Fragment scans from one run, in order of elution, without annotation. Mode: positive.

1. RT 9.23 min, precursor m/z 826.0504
826.0433 / 100 | 823.5760 / 39 | 824.5261 / 30 | 311.2883 / 27 | 823.5369 / 24 | 823.8539 / 24 | 823.0508 / 22 | 309.2739 / 18 | 822.0326 / 17 | 822.5150 / 17 | 310.2885 / 16 | 323.2510 / 16 | 822.2108 / 15 | 822.6583 / 14 | 194.1229 / 14 | 822.8675 / 14 | 227.2001 / 14 | 799.5140 / 13 | 233.1719 / 12 | 573.3562 / 12 | 210.0774 / 12 | 738.9738 / 12 | 771.5422 / 12 | 823.1320 / 12 | 351.3033 / 11 | 695.4438 / 11 | 763.8939 / 11 | 305.1566 / 10 | 372.9734 / 10 | 731.3875 / 10 | 753.5182 / 10 | 175.1341 / 10 | 496.3284 / 10 | 713.3779 / 10 | 782.5203 / 10 | 809.8177 / 10

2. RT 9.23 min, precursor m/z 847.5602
847.5640 / 100 | 844.5814 / 51 | 845.0808 / 46 | 845.6158 / 38 | 846.0519 / 35 | 845.5544 / 28 | 843.5250 / 21 | 759.9987 / 21 | 285.0093 / 20 | 311.2927 / 20 | 307.2715 / 19 | 767.9838 / 18 | 648.7746 / 16 | 761.5242 / 16 | 309.2831 / 16 | 176.1185 / 15 | 89.0610 / 14 | 554.3796 / 14 | 782.0595 / 14 | 808.0045 / 14 | 843.6482 / 14 | 845.4110 / 14 | 125.0958 / 13 | 227.1385 / 13 | 679.4539 / 13 | 843.9056 / 13 | 480.8401 / 13 | 640.4247 / 13 | 843.9940 / 13 | 692.4725 / 12 | 806.7855 / 12 | 843.5905 / 12 | 132.1005 / 12 | 524.3512 / 12 | 673.4205 / 12 | 771.4259 / 12

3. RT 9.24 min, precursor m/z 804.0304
804.0318 / 100 | 801.5712 / 28 | 800.5139 / 18 | 724.9761 / 13 | 802.0422 / 12 | 800.5674 / 12 | 801.9069 / 12 | 309.2787 / 11 | 800.6666 / 9 | 801.0374 / 8 | 800.9904 / 8 | 443.3513 / 8 | 123.1129 / 7 | 672.2073 / 7 | 756.4553 / 7 | 766.3364 / 7 | 297.2088 / 7 | 311.2935 / 7 | 726.4800 / 7 | 793.5798 / 7 | 184.0639 / 6 | 190.9067 / 6 | 307.2603 / 6 | 746.4929 / 6 | 503.3263 / 6 | 223.1336 / 6 | 578.4207 / 6 | 801.1760 / 6 | 375.2659 / 6 | 467.2416 / 6 | 767.9951 / 6

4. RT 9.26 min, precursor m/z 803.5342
803.5444 / 100 | 801.5908 / 22 | 309.2853 / 17 | 307.2618 / 16 | 721.4925 / 13 | 802.0225 / 12 | 308.2710 / 11 | 800.5429 / 11 | 117.0892 / 10 | 801.5114 / 10 | 184.0751 / 9 | 652.9023 / 9 | 311.2986 / 9 | 527.9552 / 9 | 689.4424 / 8 | 467.7919 / 8 | 93.0728 / 7 | 785.0396 / 7 | 95.0852 / 7 | 503.2993 / 7 | 799.5317 / 7 | 505.3459 / 7 | 724.4950 / 7 | 171.1272 / 6 | 747.5111 / 6 | 457.7957 / 6

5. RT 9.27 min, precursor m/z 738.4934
738.4979 / 100 | 736.4792 / 29 | 309.2806 / 27 | 735.4566 / 22 | 736.6057 / 17 | 283.2785 / 16 | 736.9820 / 14 | 735.9723 / 13 | 310.2792 / 13 | 117.1014 / 11 | 311.2888 / 10 | 568.1621 / 10 | 603.3453 / 10 | 736.5409 / 10 | 735.5899 / 10 | 602.4268 / 9 | 99.0833 / 9 | 735.3989 / 9 | 196.1135 / 8 | 217.1965 / 8 | 492.3388 / 8 | 198.0559 / 8 | 101.0630 / 8 | 595.4126 / 7 | 736.2918 / 7 | 678.5133 / 7 | 198.1247 / 7 | 486.2839 / 7 | 308.2546 / 7 | 456.4084 / 7 | 459.3259 / 7 | 735.8421 / 7

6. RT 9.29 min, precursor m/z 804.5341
802.8857 / 100 | 804.5396 / 94 | 801.5468 / 55 | 802.0488 / 43 | 311.2945 / 34 | 801.0461 / 34 | 802.5966 / 27 | 309.2820 / 19 | 219.0933 / 14 | 154.0396 / 13 | 800.5695 / 13 | 139.0370 / 12 | 331.7271 / 12 | 575.1861 / 12 | 487.3433 / 11 | 670.4294 / 11 | 800.5243 / 11 | 199.1316 / 11 | 317.1675 / 11 | 802.5316 / 11 | 215.1255 / 11 | 253.8385 / 11 | 310.1116 / 11 | 543.2252 / 11 | 670.7076 / 11 | 688.3111 / 11 | 187.0990 / 10 | 260.1119 / 10 | 109.0992 / 10 | 131.0475 / 10 | 800.6271 / 10 | 286.8401 / 10 | 694.4669 / 10

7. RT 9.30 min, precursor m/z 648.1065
648.1075 / 100 | 618.4755 / 17 | 264.2689 / 17 | 645.5179 / 15 | 587.5361 / 13 | 123.0472 / 11 | 645.4189 / 11 | 95.0872 / 11 | 280.2630 / 10 | 644.5948 / 10 | 646.4629 / 10 | 233.1688 / 10 | 253.1126 / 10 | 108.0876 / 9 | 533.0435 / 9 | 484.2390 / 9 | 267.8587 / 9 | 331.2216 / 8 | 341.1562 / 8 | 454.7997 / 8 | 525.3600 / 8 | 645.4808 / 8 | 396.6575 / 8 | 303.2226 / 8 | 403.2629 / 8 | 646.3553 / 8 | 442.2678 / 8 | 217.1060 / 7 | 285.1819 / 7 | 291.1639 / 7 | 371.2391 / 7 | 427.2792 / 7 | 609.5959 / 7

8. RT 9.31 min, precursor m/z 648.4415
648.4408 / 100 | 273.1845 / 13 | 642.1763 / 8 | 645.4348 / 8 | 117.0897 / 8 | 362.2553 / 7 | 631.9203 / 7 | 363.9275 / 7 | 476.9764 / 7 | 645.9520 / 7 | 646.4954 / 7 | 186.1323 / 6 | 197.1311 / 6 | 645.4789 / 6 | 389.2727 / 6 | 115.0680 / 6 | 261.1296 / 6 | 325.2130 / 6 | 371.2392 / 6 | 646.7648 / 6 | 272.1819 / 5 | 646.0405 / 5 | 126.0902 / 5 | 153.1551 / 5 | 277.2337 / 5 | 401.1528 / 5 | 402.2511 / 5 | 423.3385 / 5 | 233.0084 / 5 | 336.1855 / 5 | 387.2696 / 5 | 597.7034 / 5 | 445.2983 / 5

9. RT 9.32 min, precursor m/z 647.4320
647.4375 / 100 | 644.4301 / 48 | 264.2711 / 35 | 117.0878 / 30 | 629.5000 / 28 | 644.9695 / 28 | 645.4822 / 26 | 157.1030 / 25 | 213.1721 / 24 | 583.4301 / 22 | 457.3105 / 21 | 415.2971 / 21 | 186.0143 / 20 | 640.3151 / 20 | 267.1734 / 19 | 299.7239 / 19 | 447.2981 / 19 | 645.4067 / 19 | 87.0788 / 19 | 387.2438 / 19 | 191.1296 / 18 | 435.3177 / 18 | 453.8343 / 18 | 454.1854 / 18 | 639.4060 / 18 | 121.0673 / 17 | 161.1343 / 17 | 587.5257 / 17 | 635.7753 / 17 | 644.3107 / 17 | 643.9198 / 17

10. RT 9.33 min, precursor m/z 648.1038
648.1039 / 100 | 645.4684 / 14 | 81.0268 / 8 | 330.2254 / 7 | 445.2762 / 6 | 479.3383 / 6 | 243.1596 / 6 | 249.0634 / 6 | 100.0834 / 5 | 215.1414 / 5 | 644.5191 / 5 | 264.2680 / 5 | 633.4459 / 5 | 423.2688 / 5 | 157.1240 / 5 | 233.1832 / 5 | 115.0721 / 4 | 143.0733 / 4 | 248.1613 / 4 | 273.1751 / 4 | 307.2769 / 4 | 489.3083 / 4 | 624.4606 / 4 | 645.2955 / 4 | 111.0412 / 4 | 227.1263 / 4 | 302.1983 / 4

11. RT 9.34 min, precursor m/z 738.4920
738.4947 / 100 | 311.3018 / 14 | 735.5356 / 12 | 309.2793 / 10 | 736.5144 / 9 | 175.1330 / 7 | 705.4700 / 7 | 687.4343 / 7 | 283.2553 / 6 | 609.3183 / 6 | 735.8023 / 6 | 719.0113 / 5 | 266.9900 / 5 | 279.8587 / 5 | 376.3911 / 5 | 421.3897 / 5 | 715.9813 / 5 | 197.1237 / 5 | 493.2194 / 5 | 572.3354 / 5 | 441.3604 / 5 | 627.3723 / 5 | 652.1133 / 5 | 383.2767 / 4 | 731.4899 / 4 | 75.0419 / 4 | 215.1439 / 4 | 225.1689 / 4 | 642.6403 / 4 | 131.0686 / 4 | 324.2669 / 4

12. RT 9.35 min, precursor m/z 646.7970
644.3826 / 100 | 215.1451 / 98 | 264.2705 / 93 | 81.0305 / 80 | 117.0882 / 64 | 325.2273 / 64 | 118.0958 / 61 | 644.0040 / 59 | 640.4326 / 57 | 273.1851 / 55 | 644.7285 / 55 | 389.2625 / 52 | 214.1412 / 48 | 226.1666 / 48 | 619.3974 / 46 | 368.7375 / 45 | 373.2168 / 45 | 469.2318 / 45 | 531.2750 / 43

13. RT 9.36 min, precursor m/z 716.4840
716.4811 / 100 | 612.4172 / 16 | 713.5172 / 16 | 713.9900 / 14 | 641.9230 / 14 | 713.4729 / 13 | 193.0854 / 10 | 215.1478 / 10 | 225.1549 / 10 | 316.2186 / 10 | 307.7151 / 9 | 454.9716 / 9 | 583.8814 / 9 | 309.2824 / 9 | 255.1845 / 9 | 233.1709 / 8 | 612.2391 / 8 | 681.8931 / 8 | 310.2947 / 8 | 493.6555 / 8 | 213.0811 / 8 | 441.3436 / 8 | 613.3875 / 7 | 191.1802 / 7 | 437.2872 / 7 | 532.8359 / 7 | 139.1200 / 7 | 411.3712 / 7 | 435.2657 / 7 | 548.2520 / 7 | 642.7709 / 7 | 681.4602 / 7 | 714.4622 / 7 | 245.2279 / 7

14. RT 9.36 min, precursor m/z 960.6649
960.6678 / 100 | 958.6779 / 17 | 957.7260 / 11 | 958.3426 / 10 | 959.1400 / 10 | 957.6690 / 9 | 958.1569 / 9 | 959.0214 / 8 | 217.1018 / 7 | 957.6140 / 7 | 958.2172 / 6 | 875.1112 / 6 | 233.0783 / 6 | 438.8637 / 5 | 867.7423 / 5 | 956.7137 / 5 | 957.1342 / 5 | 777.4474 / 5 | 545.3596 / 5 | 881.0795 / 5 | 169.0905 / 5 | 880.0560 / 5 | 950.8959 / 5 | 956.9857 / 5 | 581.2589 / 4 | 685.5664 / 4 | 323.2540 / 4 | 331.2117 / 4 | 756.9980 / 4 | 762.4290 / 4 | 910.2565 / 4 | 933.6171 / 4 | 237.1404 / 4 | 442.2097 / 4 | 863.5527 / 4 | 275.1114 / 4

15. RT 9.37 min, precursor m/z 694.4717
694.4637 / 100 | 691.4699 / 30 | 109.1044 / 29 | 311.2988 / 21 | 691.9996 / 17 | 246.2315 / 15 | 691.8598 / 15 | 674.4609 / 15 | 676.9622 / 14 | 139.0839 / 14 | 167.1107 / 13 | 562.4437 / 12 | 280.1391 / 12 | 691.7836 / 12 | 301.1578 / 11 | 664.2623 / 11 | 675.4474 / 11 | 283.2669 / 11 | 406.1674 / 11 | 143.1026 / 10 | 674.9877 / 10 | 691.3055 / 10 | 89.0594 / 10 | 135.1191 / 10 | 171.1169 / 10 | 183.1058 / 10 | 309.2708 / 10 | 379.2036 / 10 | 692.4501 / 10 | 173.1306 / 9 | 303.9751 / 9 | 577.5046 / 9 | 690.9717 / 9 | 291.1588 / 9

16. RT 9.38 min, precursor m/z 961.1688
961.1708 / 100 | 959.6643 / 22 | 958.7070 / 17 | 957.6650 / 14 | 958.3380 / 12 | 957.9982 / 12 | 958.6368 / 11 | 189.1284 / 9 | 959.6049 / 9 | 959.1827 / 9 | 957.1425 / 9 | 875.0641 / 8 | 958.5820 / 8 | 958.1204 / 7 | 958.1985 / 7 | 849.1138 / 7 | 863.1918 / 6 | 957.6265 / 6 | 728.2580 / 6 | 937.3720 / 6 | 956.7211 / 6 | 234.1804 / 6 | 816.4564 / 6 | 908.6133 / 6 | 244.1571 / 5 | 215.1783 / 5 | 429.2728 / 5 | 957.9307 / 5 | 412.2340 / 5 | 635.3627 / 5 | 715.4726 / 5 | 310.2828 / 5 | 563.3861 / 5 | 293.1789 / 5 | 756.9700 / 5 | 790.5427 / 5

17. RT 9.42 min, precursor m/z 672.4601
672.4574 / 100 | 132.1092 / 28 | 669.3443 / 28 | 669.4371 / 27 | 669.3942 / 23 | 493.0723 / 22 | 123.0415 / 21 | 648.7808 / 19 | 90.0552 / 18 | 408.3878 / 18 | 670.4658 / 18 | 379.2097 / 17 | 497.6772 / 17 | 179.1057 / 17 | 547.9795 / 17 | 635.4572 / 17 | 168.9797 / 15 | 415.2050 / 15 | 637.4323 / 15 | 670.5297 / 15 | 212.0279 / 15 | 457.1544 / 15 | 515.2525 / 15 | 653.5587 / 15 | 203.1827 / 14 | 362.2468 / 14 | 483.2509 / 14 | 502.2416 / 14 | 511.4798 / 14 | 611.4130 / 14 | 619.3458 / 14 | 180.0769 / 13 | 307.2603 / 13

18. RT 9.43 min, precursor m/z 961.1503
957.9976 / 100 | 958.3391 / 96 | 959.1490 / 77 | 959.2081 / 72 | 958.7229 / 71 | 958.6790 / 67 | 958.0631 / 65 | 959.0197 / 63 | 940.5895 / 61 | 959.6450 / 59 | 441.1708 / 57 | 850.5615 / 57 | 957.6889 / 49 | 437.2157 / 48 | 628.4423 / 47 | 794.5333 / 46 | 929.8109 / 46 | 958.1816 / 46 | 882.4868 / 44 | 928.5399 / 44 | 957.7789 / 44 | 777.4507 / 42 | 958.1119 / 42 | 392.2616 / 41 | 957.1264 / 41 | 958.5046 / 41 | 884.0428 / 38 | 956.7702 / 38 | 267.2352 / 37 | 956.6208 / 37 | 185.1340 / 35 | 838.6924 / 35 | 878.6221 / 35 | 957.4999 / 35 | 929.5808 / 34 | 645.2995 / 33

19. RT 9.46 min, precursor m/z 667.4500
667.4544 / 100 | 665.4310 / 40 | 665.9376 / 21 | 664.4774 / 14 | 665.0861 / 13 | 665.4880 / 12 | 660.9532 / 11 | 664.4477 / 11 | 496.2752 / 11 | 526.3497 / 11 | 651.7568 / 9 | 358.1907 / 9 | 187.1509 / 8 | 664.5339 / 8 | 119.0851 / 8 | 664.9370 / 7 | 274.1831 / 7 | 400.1220 / 7 | 563.3608 / 7 | 654.4577 / 7 | 150.9946 / 7 | 194.1223 / 7 | 235.1676 / 7 | 505.3527 / 7 | 547.2680 / 7 | 608.4045 / 7 | 136.9577 / 6 | 349.7776 / 6 | 665.1282 / 6

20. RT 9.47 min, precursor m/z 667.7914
667.7874 / 100 | 665.4360 / 44 | 214.1392 / 32 | 665.3320 / 27 | 666.1169 / 24 | 665.9601 / 23 | 236.9971 / 22 | 438.2843 / 20 | 664.4583 / 20 | 255.1588 / 18 | 387.2534 / 17 | 592.9421 / 17 | 243.1690 / 17 | 664.0330 / 17 | 665.5248 / 17 | 499.2569 / 16 | 379.8795 / 15 | 664.7905 / 15 | 117.0955 / 14 | 83.0843 / 13 | 410.2585 / 13 | 448.8576 / 13 | 614.0555 / 13 | 648.4454 / 13 | 84.0883 / 13 | 239.1060 / 13 | 564.3880 / 13 | 665.0928 / 13 | 203.0592 / 12 | 267.1789 / 12

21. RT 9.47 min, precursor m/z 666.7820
664.4540 / 100 | 663.4175 / 70 | 311.2903 / 61 | 499.0404 / 60 | 551.3239 / 60 | 411.1782 / 54 | 217.1110 / 51 | 109.0581 / 49 | 117.0530 / 49 | 289.2037 / 49 | 387.2192 / 49 | 437.2920 / 49 | 625.3663 / 49 | 663.5056 / 49 | 201.0116 / 47 | 213.1173 / 47 | 353.1303 / 47 | 476.4487 / 47 | 512.2759 / 47 | 655.4992 / 46 | 642.9585 / 44 | 663.7033 / 44 | 173.0937 / 42 | 353.9075 / 42 | 384.1506 / 42 | 663.2105 / 42 | 327.2726 / 40 | 497.2556 / 40

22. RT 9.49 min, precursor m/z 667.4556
667.4523 / 100 | 665.4435 / 20 | 664.4850 / 13 | 665.3837 / 13 | 665.9371 / 12 | 664.4171 / 7 | 278.1950 / 7 | 305.8720 / 7 | 389.2457 / 7 | 115.0726 / 7 | 442.9873 / 7 | 363.1827 / 6 | 538.2652 / 6 | 218.0260 / 6 | 597.8174 / 6 | 193.0821 / 6 | 244.1639 / 5 | 296.2903 / 5 | 334.0015 / 5 | 648.5818 / 5 | 355.2705 / 5 | 665.6172 / 5 | 223.0558 / 5 | 363.2370 / 5 | 427.0795 / 5 | 497.3914 / 5 | 147.1239 / 5

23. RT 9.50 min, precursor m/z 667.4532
667.4507 / 100 | 665.4586 / 13 | 665.3503 / 11 | 665.4120 / 8 | 283.2660 / 7 | 247.1573 / 7 | 665.8260 / 6 | 629.0776 / 6 | 115.0773 / 6 | 198.2344 / 6 | 605.6694 / 5 | 665.1491 / 5 | 540.8527 / 5 | 116.0778 / 5 | 228.8183 / 5 | 267.1749 / 5 | 652.7188 / 5 | 253.0648 / 5 | 495.3130 / 5 | 232.1806 / 4 | 367.0130 / 4 | 417.2933 / 4 | 609.3989 / 4 | 186.1264 / 4 | 329.1937 / 4 | 339.1069 / 4

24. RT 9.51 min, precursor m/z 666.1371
664.4540 / 100 | 108.0889 / 85 | 496.3208 / 71 | 211.0880 / 65 | 217.1028 / 56 | 324.8860 / 56 | 302.2250 / 54 | 415.3268 / 54 | 621.4158 / 54 | 563.3696 / 53 | 429.2885 / 51 | 612.9071 / 51 | 664.0917 / 50 | 495.2669 / 49 | 655.0486 / 49 | 117.0881 / 47 | 412.2576 / 47 | 661.4583 / 47 | 247.1535 / 46 | 331.7481 / 46 | 524.3965 / 46 | 610.0551 / 44 | 648.4147 / 44 | 662.5569 / 43 | 111.0068 / 42 | 265.2922 / 42 | 445.2797 / 42 | 463.3702 / 42

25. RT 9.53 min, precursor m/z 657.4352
657.4374 / 100 | 117.0907 / 34 | 175.1325 / 30 | 655.5153 / 24 | 655.3391 / 21 | 655.4335 / 21 | 273.1798 / 21 | 653.9633 / 21 | 214.1255 / 19 | 244.1629 / 19 | 81.0293 / 17 | 467.8133 / 16 | 185.1301 / 15 | 233.1703 / 15 | 389.2506 / 15 | 305.8636 / 14 | 108.0844 / 14 | 654.9643 / 13 | 217.1091 / 13 | 298.2155 / 13 | 215.1421 / 12 | 82.0300 / 12 | 186.1219 / 12 | 206.1319 / 12 | 229.1522 / 12 | 243.1602 / 12 | 298.3119 / 11 | 166.1301 / 11 | 325.2213 / 11 | 101.0767 / 11 | 115.0803 / 11 | 406.7798 / 11

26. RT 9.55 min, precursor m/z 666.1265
663.4595 / 100 | 664.4662 / 99 | 247.8346 / 80 | 496.3265 / 75 | 505.3370 / 72 | 545.3779 / 59 | 663.1213 / 59 | 195.0972 / 56 | 179.0464 / 52 | 194.1174 / 49 | 81.0274 / 48 | 214.1402 / 48 | 363.9192 / 48 | 224.1722 / 45 | 264.2615 / 45 | 331.7279 / 45 | 386.1791 / 41 | 495.2745 / 41 | 582.8842 / 41 | 353.1945 / 39 | 465.2103 / 39 | 648.2175 / 39 | 117.0953 / 38 | 447.2873 / 38 | 597.9536 / 38 | 664.3063 / 38 | 401.2632 / 37 | 552.3492 / 37 | 153.0885 / 35 | 175.1378 / 35

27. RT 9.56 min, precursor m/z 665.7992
117.0949 / 100 | 157.1217 / 78 | 247.8281 / 77 | 215.1428 / 74 | 662.7744 / 74 | 349.2190 / 61 | 551.3235 / 59 | 389.2730 / 58 | 243.1671 / 55 | 603.8196 / 54 | 621.4272 / 54 | 258.1675 / 51 | 267.1804 / 51 | 286.1922 / 49 | 326.2254 / 49 | 382.9515 / 49 | 244.1514 / 47 | 659.0143 / 46 | 663.3634 / 46 | 351.7118 / 45 | 607.3840 / 45 | 663.4752 / 43 | 663.9767 / 43 | 228.8150 / 42 | 518.6859 / 42 | 663.6979 / 42 | 567.3636 / 39

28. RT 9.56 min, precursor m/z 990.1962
987.2062 / 100 | 988.6948 / 92 | 986.6717 / 62 | 229.1446 / 59 | 964.0789 / 59 | 987.7118 / 59 | 986.7148 / 52 | 834.5599 / 49 | 988.6486 / 48 | 331.2019 / 45 | 326.2728 / 42 | 347.1549 / 42 | 149.0966 / 40 | 271.2713 / 38 | 679.3780 / 38 | 804.5089 / 38 | 846.9420 / 38 | 907.5743 / 38 | 932.5984 / 38 | 503.3414 / 37 | 905.5822 / 37 | 341.1959 / 36 | 738.2215 / 36 | 740.4325 / 36 | 619.3935 / 34 | 911.6133 / 34 | 453.2626 / 33 | 907.6229 / 33 | 909.1099 / 33 | 909.4682 / 33 | 415.2484 / 32 | 904.7214 / 32 | 913.9777 / 32 | 821.8842 / 30 | 824.0294 / 30 | 901.9082 / 30

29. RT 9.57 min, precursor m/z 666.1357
273.1851 / 100 | 663.4500 / 91 | 390.2655 / 85 | 664.4590 / 85 | 663.3345 / 79 | 663.4841 / 78 | 607.3509 / 76 | 271.2082 / 74 | 660.7953 / 68 | 139.0753 / 60 | 664.0413 / 60 | 266.8439 / 59 | 337.7623 / 56 | 157.1231 / 54 | 184.0750 / 50 | 243.2337 / 50 | 251.1909 / 49 | 467.3019 / 49 | 330.7184 / 47 | 576.0857 / 47

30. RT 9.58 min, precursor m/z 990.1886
990.1887 / 100 | 988.6868 / 28 | 988.1398 / 10 | 988.3458 / 9 | 815.3101 / 9 | 752.9692 / 8 | 746.4817 / 7 | 254.9847 / 7 | 140.0828 / 7 | 640.4271 / 7 | 688.3959 / 7 | 693.4384 / 6 | 818.5520 / 6 | 952.6334 / 6 | 985.9520 / 6 | 986.5938 / 6 | 730.5405 / 6 | 858.5183 / 6 | 742.4736 / 5 | 904.4789 / 5 | 987.2542 / 5 | 987.7242 / 5 | 768.9913 / 5 | 778.5164 / 5 | 902.8857 / 5 | 988.4882 / 5 | 988.6291 / 5 | 948.3391 / 5 | 988.0527 / 5 | 193.1208 / 5 | 783.4293 / 5 | 790.3045 / 5 | 909.6444 / 5 | 910.4183 / 5 | 967.4488 / 5 | 971.9356 / 5

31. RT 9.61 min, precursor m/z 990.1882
990.1955 / 100 | 987.6509 / 12 | 903.5878 / 10 | 987.2167 / 10 | 987.7250 / 9 | 555.3503 / 9 | 577.3957 / 8 | 123.1208 / 8 | 904.5988 / 8 | 745.3906 / 7 | 493.1327 / 7 | 842.5364 / 7 | 855.8484 / 7 | 87.0404 / 6 | 179.0775 / 6 | 569.3701 / 6 | 834.0738 / 6 | 874.1116 / 6 | 986.6265 / 6 | 986.7077 / 6 | 261.1309 / 6 | 785.4136 / 6 | 967.9478 / 6 | 824.5608 / 6 | 986.9540 / 6 | 742.5206 / 6 | 247.2267 / 5 | 441.1894 / 5 | 829.0450 / 5 | 862.5052 / 5 | 966.9310 / 5 | 988.6341 / 5 | 271.1109 / 5 | 332.1052 / 5 | 476.1853 / 5 | 715.4531 / 5

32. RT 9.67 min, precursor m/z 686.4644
686.4669 / 100 | 115.0738 / 29 | 684.4396 / 26 | 667.7712 / 24 | 684.3811 / 18 | 621.2994 / 18 | 684.5446 / 15 | 683.4683 / 15 | 403.2495 / 13 | 659.4642 / 13 | 179.1054 / 12 | 283.2708 / 12 | 272.1812 / 11 | 485.2199 / 11 | 103.0688 / 11 | 240.0981 / 11 | 324.1648 / 11 | 683.7911 / 11 | 489.3232 / 10 | 180.0689 / 10 | 185.1166 / 10 | 677.0035 / 10 | 400.2898 / 10 | 423.0313 / 10 | 124.0866 / 9 | 354.9704 / 9 | 524.8490 / 9 | 620.4282 / 9 | 192.0640 / 9 | 303.2342 / 9 | 330.8415 / 9 | 375.1391 / 9 | 642.3939 / 9

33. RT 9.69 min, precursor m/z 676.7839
676.7871 / 100 | 227.8115 / 42 | 674.4480 / 31 | 305.1960 / 25 | 524.3341 / 22 | 673.5106 / 22 | 231.1613 / 22 | 674.9931 / 21 | 117.0908 / 19 | 301.2032 / 19 | 382.1962 / 18 | 237.8200 / 17 | 641.4387 / 17 | 132.9856 / 16 | 504.3285 / 14 | 235.1268 / 14 | 486.8511 / 14 | 624.4172 / 14 | 157.1102 / 13 | 673.6254 / 13 | 273.1931 / 13 | 379.2001 / 13 | 466.7973 / 13 | 675.1293 / 13 | 207.0254 / 12 | 379.2481 / 12 | 437.2887 / 12 | 446.2763 / 12 | 95.0868 / 11 | 243.1581 / 11 | 325.2115 / 11 | 247.1646 / 11

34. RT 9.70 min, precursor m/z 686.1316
686.1292 / 100 | 684.4695 / 33 | 683.4801 / 14 | 99.0786 / 9 | 403.2445 / 7 | 683.3672 / 6 | 208.7990 / 5 | 683.3447 / 5 | 465.1630 / 5 | 466.2839 / 5 | 668.5123 / 5 | 267.1830 / 5 | 532.6062 / 5 | 204.1507 / 5 | 563.1179 / 4 | 681.3288 / 4 | 117.0880 / 4 | 138.0653 / 4 | 189.1305 / 4 | 611.9238 / 4 | 683.5596 / 4

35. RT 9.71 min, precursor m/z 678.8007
676.7856 / 100 | 677.1240 / 81 | 214.1398 / 12 | 247.1563 / 12 | 676.4487 / 12 | 429.2789 / 11 | 228.1423 / 10 | 117.0925 / 10 | 115.0779 / 9 | 676.9802 / 9 | 215.1456 / 8 | 246.1835 / 8 | 306.2120 / 8 | 525.3547 / 8 | 408.7625 / 8 | 574.3750 / 8 | 185.1157 / 7 | 195.0717 / 7 | 237.1099 / 7 | 255.1611 / 7 | 283.1191 / 7 | 261.1321 / 7 | 267.1785 / 7 | 503.3165 / 7 | 286.1819 / 7 | 466.3122 / 7 | 676.7150 / 7 | 211.1011 / 6 | 216.1458 / 6 | 322.1965 / 6 | 350.2132 / 6 | 467.3236 / 6 | 554.8492 / 6 | 671.5197 / 6 | 676.5476 / 6

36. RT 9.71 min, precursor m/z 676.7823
676.7886 / 100 | 272.1740 / 24 | 674.4352 / 20 | 227.8080 / 20 | 673.9658 / 18 | 387.2303 / 17 | 214.1398 / 17 | 438.2917 / 17 | 674.4742 / 17 | 447.2953 / 15 | 266.8422 / 14 | 291.2235 / 14 | 244.1678 / 13 | 554.3760 / 13 | 674.6331 / 13 | 243.1396 / 12 | 670.4668 / 12 | 673.4982 / 11 | 267.1758 / 11 | 568.3816 / 11 | 674.9565 / 11 | 101.0906 / 11 | 315.1992 / 11 | 285.8530 / 11 | 456.3328 / 11 | 186.1243 / 10 | 228.8110 / 10 | 257.0209 / 10 | 258.1668 / 10 | 389.2849 / 10 | 501.3058 / 10 | 661.4429 / 10 | 264.2705 / 10 | 380.7346 / 10 | 237.8136 / 10 | 217.1059 / 9

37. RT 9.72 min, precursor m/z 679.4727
677.1251 / 100 | 676.7931 / 63 | 677.4540 / 47 | 185.1210 / 14 | 247.1574 / 13 | 247.8285 / 13 | 437.2735 / 11 | 214.1357 / 11 | 675.5532 / 10 | 676.4457 / 10 | 228.1474 / 10 | 417.2478 / 9 | 305.8786 / 8 | 389.2464 / 8 | 495.8164 / 8 | 676.4910 / 8 | 175.1290 / 8 | 157.1230 / 8 | 227.8040 / 8 | 233.1733 / 8 | 215.1481 / 7 | 493.9361 / 7 | 604.9435 / 7 | 267.1794 / 7 | 360.7396 / 7 | 662.5665 / 7 | 677.7041 / 7 | 174.1251 / 7 | 457.2959 / 7 | 117.0994 / 6 | 551.8736 / 6 | 115.0622 / 6 | 234.1772 / 6 | 380.7438 / 6 | 409.2677 / 6 | 583.8896 / 6

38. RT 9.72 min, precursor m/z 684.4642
682.4626 / 100 | 117.0902 / 72 | 669.4197 / 68 | 663.4308 / 65 | 682.1404 / 65 | 681.9956 / 55 | 681.3574 / 52 | 680.4635 / 49 | 115.0887 / 48 | 681.9618 / 48 | 621.4113 / 46 | 247.1527 / 44 | 583.3894 / 41 | 678.4623 / 41 | 158.1205 / 39 | 581.3755 / 39 | 658.9101 / 38 | 668.0229 / 38

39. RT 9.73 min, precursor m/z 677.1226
677.1249 / 100 | 675.4678 / 40 | 156.0970 / 20 | 115.0712 / 19 | 466.8214 / 19 | 586.4458 / 18 | 203.1025 / 17 | 437.2852 / 17 | 185.1188 / 16 | 487.3034 / 16 | 675.1523 / 16 | 285.8513 / 16 | 572.5446 / 16 | 604.5424 / 16 | 175.1300 / 15 | 316.7076 / 15 | 654.4243 / 14 | 158.9631 / 13 | 675.3544 / 13 | 302.2226 / 13 | 429.2856 / 13 | 438.2853 / 12 | 271.0929 / 12 | 673.4666 / 12 | 219.0180 / 11 | 293.7142 / 11 | 380.2037 / 11 | 674.4848 / 11 | 215.1492 / 11 | 582.3902 / 11

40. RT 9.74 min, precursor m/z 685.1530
403.2449 / 100 | 682.4586 / 88 | 683.4644 / 73 | 415.2504 / 71 | 634.9940 / 62 | 272.1761 / 61 | 603.4153 / 59 | 681.5084 / 56 | 201.0191 / 55 | 635.8170 / 55 | 203.0918 / 52 | 306.2094 / 50 | 553.5217 / 47 | 233.1875 / 45 | 507.0224 / 45 | 605.4210 / 45 | 323.3311 / 44 | 440.2068 / 44 | 282.1413 / 42 | 322.2131 / 42 | 354.6991 / 42 | 247.1808 / 41 | 187.1292 / 39 | 253.1102 / 39 | 280.2660 / 39 | 565.3996 / 39 | 680.1312 / 39
